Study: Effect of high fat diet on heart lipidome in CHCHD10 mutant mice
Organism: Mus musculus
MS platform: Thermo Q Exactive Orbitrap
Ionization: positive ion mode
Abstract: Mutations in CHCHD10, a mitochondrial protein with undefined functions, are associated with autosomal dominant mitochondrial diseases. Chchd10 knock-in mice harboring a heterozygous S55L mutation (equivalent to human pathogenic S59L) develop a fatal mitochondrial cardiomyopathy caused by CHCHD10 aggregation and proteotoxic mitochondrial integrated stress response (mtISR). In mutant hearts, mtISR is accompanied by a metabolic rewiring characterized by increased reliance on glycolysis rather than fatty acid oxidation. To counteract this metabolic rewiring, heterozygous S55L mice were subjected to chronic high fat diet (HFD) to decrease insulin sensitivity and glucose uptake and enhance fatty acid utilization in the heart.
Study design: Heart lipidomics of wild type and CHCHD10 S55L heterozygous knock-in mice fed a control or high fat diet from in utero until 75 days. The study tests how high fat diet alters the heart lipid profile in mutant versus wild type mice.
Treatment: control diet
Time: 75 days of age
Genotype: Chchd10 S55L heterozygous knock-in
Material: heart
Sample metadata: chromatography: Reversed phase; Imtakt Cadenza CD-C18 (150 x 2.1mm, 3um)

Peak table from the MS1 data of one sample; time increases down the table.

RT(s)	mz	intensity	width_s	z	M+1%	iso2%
1267	982.7156	8.7e5	9	1	76	-
1267	310.3100	8.4e5	9	-	-	-
1267	876.6832	6.0e5	9	1	62	-
1267	1136.8009	5.3e5	9	1	74	-
1267	720.6714	5.1e5	12	1	47	-
1267	744.5892	4.0e5	14	1	63	-
1267	846.5912	3.1e5	8	-	-	-
1267	633.5801	2.7e5	11	-	-	-
1267	281.2947	2.6e5	7	-	-	-
1267	922.6556	2.6e5	11	-	-	-
1267	769.4218	2.5e5	6	-	-	-
1267	694.7177	2.5e5	8	-	-	-
1269	588.5714	2.7e6	9	1	49	-
1269	628.5634	2.3e6	9	1	43	9
1269	852.6832	1.0e6	11	1	48	-
1269	764.6388	9.7e5	16	1	62	-
1269	282.2789	7.9e5	11	-	-	-
1269	1158.7841	7.3e5	9	1	69	-
1269	618.5451	4.5e5	8	1	45	-
1269	728.6390	3.9e5	8	1	48	-
1269	623.4999	3.5e5	8	1	46	-
1269	769.5940	2.7e5	14	1	71	-
1269	369.3511	2.4e5	15	-	-	-
1269	855.6588	2.4e5	12	-	-	-
1270	782.6048	3.7e6	11	1	45	-
1270	848.6368	1.8e6	8	1	55	-
1270	607.5853	1.6e6	11	1	24	-
1270	387.2889	6.9e5	9	1	27	-
1270	630.6178	4.6e5	9	-	-	-
1270	648.6281	3.5e5	8	-	-	-
1271	792.6685	1.9e6	9	1	68	19
1271	795.6087	3.2e5	11	1	75	-
1271	703.5461	2.4e5	14	-	-	-
1271	874.7340	2.2e5	7	-	-	-
1272	804.6462	2.0e6	11	1	55	-
1272	849.6805	1.4e6	11	1	42	14
1272	800.6510	4.7e5	12	-	-	-
1272	794.6060	2.2e5	9	-	-	-
1273	830.6619	4.5e6	12	1	50	-
1273	880.6751	1.0e6	8	1	53	-
1273	569.5691	2.8e5	9	-	-	-
1273	389.3450	2.7e5	97	-	-	-
1274	822.6216	1.9e6	7	1	63	-
1274	812.6664	8.4e5	8	-	-	-
1274	724.6085	3.0e5	19	-	-	-
1274	924.6178	2.5e5	6	-	-	-
1276	839.6385	3.7e6	7	1	61	21
1276	833.7089	2.3e6	8	1	47	15
1276	774.6365	1.3e6	9	1	45	-
1276	604.6019	8.5e5	7	1	35	-
1276	824.1667	6.7e5	6	-	-	-
1276	858.6364	5.9e5	7	1	47	98
1276	1010.7490	5.2e5	5	1	52	-
1276	881.6235	4.9e5	9	1	57	38
1276	622.6127	4.1e5	8	-	-	-
1276	855.6926	3.8e5	8	-	-	-
1276	682.6322	2.6e5	18	-	-	-
1276	993.6213	2.3e5	6	-	-	-
1277	766.6545	3.9e6	9	1	52	17
1277	908.6426	1.9e6	9	1	47	13
1277	891.6549	1.1e6	7	1	34	-
1277	698.5916	7.8e5	26	1	58	-
1277	882.6890	3.7e5	9	1	61	-
1277	885.6338	3.5e5	6	-	-	-
1277	900.6018	2.7e5	11	-	-	-
1278	878.6984	2.1e6	9	1	60	-
1278	714.6027	1.5e6	9	1	50	-
1278	704.6169	7.3e5	8	1	47	-
1278	1184.8061	3.6e5	19	1	91	-
1278	570.5158	3.4e5	8	-	-	-
1278	532.4397	3.0e5	31	-	-	-
1278	1168.7833	2.5e5	14	-	-	-
1278	290.2685	2.4e5	37	-	-	-
1279	1186.0169	3.4e6	9	1	86	32
1279	627.5341	2.6e6	11	1	50	-
1279	607.4694	2.0e6	11	1	46	-
1279	801.6215	1.4e6	13	-	-	-
1279	784.6210	1.2e6	9	1	38	-
1279	1160.0013	7.5e5	8	1	68	-
1279	754.6540	6.6e5	16	1	60	-
1279	670.5356	5.8e5	11	-	-	-
1279	781.6740	4.4e5	9	-	-	-
1279	666.5822	4.0e5	8	-	-	-
1279	752.5043	3.5e5	11	-	-	-
1279	807.5705	2.6e5	17	-	-	-
1280	361.2730	1.9e6	8	1	25	-
1280	654.6022	7.6e5	13	-	-	-
1280	287.2365	6.8e5	9	-	-	-
1280	832.6187	5.9e5	14	1	72	-
1282	688.5864	5.0e6	11	1	53	18
1282	808.6197	3.0e6	11	1	49	-
1282	655.5648	1.2e6	8	1	48	-
1282	672.5913	8.5e5	11	1	48	-
1282	569.5134	8.2e5	9	-	-	-
1282	895.6798	7.6e5	8	1	54	-
1282	830.6026	6.5e5	11	1	60	-
1282	671.5592	4.2e5	8	-	-	-
1282	679.4809	4.1e5	10	-	-	-
1282	719.5571	4.0e5	16	1	68	-
1282	668.6172	3.1e5	7	-	-	-
1282	269.2259	2.9e5	8	-	-	-
1282	675.4684	2.7e5	11	-	-	-
1282	676.4721	2.2e5	12	-	-	-
1283	912.7059	2.8e6	10	1	59	21
1283	646.5757	2.7e6	10	1	45	13
1283	725.3957	1.5e6	10	1	43	-
1283	651.5312	1.5e6	11	1	46	-
1283	798.6335	7.8e5	7	1	43	-
1283	686.5030	5.9e5	11	-	-	-
1283	1193.7953	5.6e5	22	-	-	-
1283	1167.7806	5.2e5	14	-	-	-
1283	579.5815	4.2e5	8	-	-	-
1283	575.5022	4.1e5	22	-	-	-
1283	1189.7622	3.7e5	17	-	-	-
1283	265.2522	2.8e5	8	-	-	-
1283	836.5423	2.7e5	41	-	-	-
1284	856.6772	2.4e6	10	1	70	18
1284	852.6826	1.2e6	8	1	60	-
1284	918.6967	1.1e6	10	1	58	-
1284	702.4881	9.8e5	12	1	37	-
1284	917.6627	6.1e5	11	-	-	-
1284	655.6057	3.3e5	10	-	-	-
1285	680.6182	9.6e5	17	1	48	-
1285	711.5132	6.2e5	11	1	33	-
1285	620.5600	4.1e5	12	-	-	-
1285	738.6230	3.0e5	12	-	-	-
1285	735.5146	3.0e5	8	-	-	-
1285	694.6337	2.6e5	18	-	-	-
1285	958.8067	2.4e5	15	-	-	-
1286	728.5040	1.1e6	14	1	44	-
1286	712.6077	5.2e5	17	-	-	-
1286	667.6044	5.0e5	15	-	-	-
1286	311.2576	3.1e5	12	-	-	-
1286	535.5080	3.1e5	11	-	-	-
1286	625.5161	3.0e5	12	1	64	-
1286	764.6394	2.7e5	7	-	-	-
1286	862.6535	2.7e5	6	-	-	-
1288	365.3045	5.2e5	11	-	-	-
1288	701.4849	3.6e5	10	-	-	-
1288	1070.3266	3.3e5	8	1	91	95
1288	468.3892	2.3e5	19	-	-	-
1289	705.4965	3.5e5	12	-	-	-
1290	746.6070	2.6e6	9	1	61	19
1290	810.6364	1.0e6	9	1	46	-
1290	713.6107	3.0e5	31	-	-	-
1290	591.5821	2.4e5	12	-	-	-
1290	856.6174	2.2e5	14	-	-	-
1291	669.5415	4.7e6	11	1	47	10
1291	974.7493	1.6e6	9	1	61	24
1291	996.7308	1.1e6	9	1	63	31
1291	834.6358	8.1e5	8	1	32	-
1291	644.5577	8.0e5	8	1	28	-
1291	686.5215	4.8e5	8	-	-	-
1291	552.5715	4.8e5	7	-	-	-
1291	1194.7996	4.0e5	17	-	-	-
1291	367.3200	3.5e5	9	-	-	-
1291	610.5924	3.4e5	9	1	40	-
1291	649.5153	2.8e5	9	-	-	-
1292	337.2731	4.2e6	9	1	25	-
1292	578.6592	2.3e6	9	1	42	9
1292	684.5688	2.2e6	9	1	47	-
1292	666.5949	1.8e6	12	-	-	-
1292	747.7326	1.5e6	9	1	60	18
1292	632.5377	1.5e6	9	1	44	-
1292	733.7168	1.2e6	9	1	55	-
1292	695.7012	1.1e6	9	1	57	-
1292	681.6851	9.6e5	8	1	48	19
1292	690.6493	9.2e5	13	1	48	-
1292	838.6321	7.2e5	9	-	-	-
1292	558.5606	6.8e5	8	1	29	-
1292	704.6654	5.9e5	12	1	52	-
1292	652.6345	4.7e5	8	1	39	-
1292	719.7019	4.2e5	8	-	-	-
1292	753.5688	2.9e5	12	-	-	-
1292	742.6182	2.8e5	18	-	-	-
1292	882.6918	2.7e5	11	1	69	-
1292	415.2109	2.4e5	49	-	-	-
1292	834.6765	2.3e5	7	-	-	-
1292	701.5413	2.2e5	6	-	-	-
1293	561.5239	6.6e5	12	1	53	-
1293	731.5777	2.8e5	19	-	-	-
1293	1188.1554	2.2e5	6	1	103	-
1295	372.3185	1.3e6	196	-	-	-
1295	622.5765	8.4e5	7	1	35	-
1295	606.5531	7.7e5	8	-	-	-
1295	921.7131	2.3e5	11	-	-	-
1295	599.5026	2.2e5	14	-	-	-
1296	758.6044	3.7e6	12	1	46	-
1296	579.5346	1.1e6	11	1	39	-
1296	752.6389	1.1e6	13	1	46	-
1296	579.5814	9.3e5	11	1	34	-
1296	726.6236	8.9e5	13	1	53	-
1296	601.5169	8.5e5	12	1	46	-
1296	1052.7873	8.0e5	9	1	55	-
1296	714.6041	6.5e5	8	1	53	-
1296	754.5715	6.4e5	8	1	46	-
1296	828.6849	4.5e5	14	-	-	-
1296	786.6797	4.0e5	8	-	-	-
1296	808.6622	3.9e5	8	-	-	-
1296	596.5611	3.8e5	16	1	49	-
